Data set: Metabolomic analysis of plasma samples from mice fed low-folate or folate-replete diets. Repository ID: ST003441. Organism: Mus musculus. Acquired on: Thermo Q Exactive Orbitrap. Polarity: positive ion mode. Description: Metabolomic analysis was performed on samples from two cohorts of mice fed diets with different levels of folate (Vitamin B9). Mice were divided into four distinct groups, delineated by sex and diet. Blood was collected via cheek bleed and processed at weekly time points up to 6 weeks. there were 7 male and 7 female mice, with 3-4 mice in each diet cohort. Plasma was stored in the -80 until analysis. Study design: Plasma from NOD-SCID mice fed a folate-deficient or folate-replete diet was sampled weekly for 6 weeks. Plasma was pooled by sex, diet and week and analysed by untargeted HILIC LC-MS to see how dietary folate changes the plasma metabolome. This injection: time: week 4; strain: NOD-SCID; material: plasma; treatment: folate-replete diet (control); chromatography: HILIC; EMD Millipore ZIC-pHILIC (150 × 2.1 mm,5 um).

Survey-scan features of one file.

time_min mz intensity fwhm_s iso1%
5.17 212.015 2.0e5 17 -
5.17 434.334 1.2e5 21 -
5.19 120.102 9.6e5 11 -
5.19 286.140 1.5e5 34 -
5.19 798.401 1.3e5 13 -
5.19 775.391 1.3e5 14 -
5.19 420.331 1.1e5 11 -
5.19 139.087 7.8e4 32 -
5.21 246.134 1.8e5 30 -
5.21 146.081 1.6e5 34 -
5.21 136.087 1.1e5 26 -
5.21 837.546 1.1e5 8 -
5.21 227.103 1.1e5 23 -
5.23 257.149 3.4e5 197 -
5.23 168.150 1.5e5 43 -
5.23 804.068 1.4e5 18 -
5.23 251.000 1.0e5 21 -
5.23 90.177 1.0e5 8 -
5.23 746.604 9.5e4 26 -
5.25 189.073 3.3e5 13 -
5.25 212.176 1.9e5 47 -
5.25 384.221 1.8e5 44 -
5.25 213.113 1.5e5 164 -
5.25 830.085 1.2e5 14 -
5.25 180.102 1.0e5 20 -
5.25 841.733 1.0e5 11 -
5.25 353.207 9.6e4 23 -
5.25 856.579 9.3e4 33 -
5.25 251.054 8.3e4 28 -
5.25 438.179 7.6e4 12 -
5.27 834.760 9.6e5 58 -
5.27 141.066 5.9e5 26 -
5.27 213.094 4.0e5 165 -
5.27 843.069 3.8e5 15 -
5.27 836.744 2.2e5 28 -
5.27 702.561 1.4e5 21 -
5.27 228.123 1.2e5 17 -
5.27 302.171 1.1e5 34 -
5.27 867.769 1.1e5 13 -
5.27 161.096 1.1e5 20 -
5.27 622.065 9.5e4 14 -
5.27 112.076 8.2e4 12 -
5.27 188.092 8.1e4 8 -
5.27 92.859 7.5e4 14 -
5.29 829.418 9.2e5 41 -
5.29 91.971 4.6e5 50 -
5.29 277.199 1.3e5 24 -
5.29 336.193 8.7e4 36 -
5.29 109.076 8.3e4 31 -
5.29 797.586 7.8e4 13 -
5.31 212.087 5.1e5 26 -
5.31 312.128 3.9e5 14 -
5.31 934.460 2.3e5 32 -
5.31 423.183 2.2e5 25 -
5.31 841.400 2.0e5 20 -
5.31 92.602 1.5e5 20 -
5.31 744.553 1.2e5 11 -
5.31 212.112 1.1e5 13 -
5.31 92.822 1.1e5 17 -
5.31 154.086 9.8e4 21 -
5.31 175.077 9.0e4 7 -
5.31 839.633 8.8e4 14 -
5.31 422.184 8.7e4 13 -
5.31 115.075 7.9e4 41 -
5.31 311.132 7.8e4 12 -
5.33 193.088 7.8e5 11 -
5.33 210.114 7.7e5 9 -
5.33 212.085 4.9e5 52 -
5.33 621.062 3.3e5 15 -
5.33 313.091 3.0e5 11 -
5.33 272.150 1.9e5 45 -
5.33 127.056 1.7e5 12 -
5.33 328.139 1.7e5 25 -
5.33 866.767 1.6e5 12 125
5.33 236.073 1.5e5 47 -
5.33 847.727 1.3e5 10 -
5.33 309.151 1.2e5 6 -
5.33 413.124 9.2e4 13 -
5.33 261.040 9.0e4 9 -
5.33 100.112 8.8e4 8 -
5.34 103.955 4.4e5 171 -
5.34 621.313 3.8e5 33 -
5.34 861.093 2.8e5 13 151
5.34 235.080 2.2e5 28 -
5.34 157.067 2.1e5 11 -
5.34 209.118 2.0e5 11 -
5.34 192.091 1.9e5 9 -
5.34 310.147 1.9e5 9 -
5.34 843.403 1.7e5 23 -
5.34 836.543 1.7e5 17 -
5.34 92.676 1.5e5 28 -
5.34 829.552 1.5e5 31 -
5.34 796.523 1.3e5 38 -
5.34 143.082 1.1e5 34 -
5.34 190.098 1.1e5 47 -
5.34 151.087 9.9e4 18 -
5.34 254.140 9.6e4 8 -
5.34 250.988 9.5e4 12 -
5.34 142.067 9.4e4 8 -
5.34 255.134 9.3e4 19 -
